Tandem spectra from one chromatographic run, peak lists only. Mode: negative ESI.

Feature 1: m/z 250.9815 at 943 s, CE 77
67.4838 (10000),
68.6792 (8911),
78.9878 (8945),
81.8054 (9482),
95.4586 (9692),
111.8728 (8091)

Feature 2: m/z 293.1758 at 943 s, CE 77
110.9551 (678),
215.1445 (789),
220.1477 (5117),
221.1547 (10000),
227.1161 (723),
236.1051 (5151),
274.8799 (1123)

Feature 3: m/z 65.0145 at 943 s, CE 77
64.0066 (626),
65.0146 (10000)

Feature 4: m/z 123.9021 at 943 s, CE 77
80.9787 (847),
95.0326 (890),
123.9023 (10000)

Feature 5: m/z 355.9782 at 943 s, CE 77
61.9885 (10000),
84.8854 (1997),
241.8542 (2256),
340.2870 (1796)

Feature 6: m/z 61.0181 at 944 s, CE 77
61.0181 (10000)

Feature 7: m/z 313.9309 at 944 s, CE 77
61.9885 (10000),
131.2495 (1044),
213.1971 (1099),
244.8380 (1218)

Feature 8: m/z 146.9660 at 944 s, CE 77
47.0754 (497),
49.7795 (521),
55.5899 (480),
61.9884 (10000),
90.4329 (459),
96.4875 (598),
97.0052 (533),
104.5339 (504),
140.2453 (489)

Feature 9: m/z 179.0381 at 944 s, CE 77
114.9838 (9995),
119.8533 (9219),
136.1012 (10000),
147.0457 (8076)

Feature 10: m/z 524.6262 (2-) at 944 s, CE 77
109.5681 (5444),
120.2758 (5840),
131.2205 (5889),
133.6711 (6646),
156.9113 (5767),
158.9261 (10000),
189.0876 (7197),
325.7338 (5718),
326.9612 (6587),
344.6104 (6670),
555.4110 (5928)

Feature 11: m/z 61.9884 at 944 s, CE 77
45.9935 (720),
61.9884 (10000)

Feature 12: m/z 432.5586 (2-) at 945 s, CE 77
95.2152 (8247),
97.4264 (9189),
105.3431 (8286),
112.8818 (9570),
122.2107 (9624),
149.2182 (10000),
154.0681 (9595),
194.6832 (9131)

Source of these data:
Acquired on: Thermo Orbitrap Exploris 240
Run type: pooled QC
Run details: material: Bacterial cells
Study: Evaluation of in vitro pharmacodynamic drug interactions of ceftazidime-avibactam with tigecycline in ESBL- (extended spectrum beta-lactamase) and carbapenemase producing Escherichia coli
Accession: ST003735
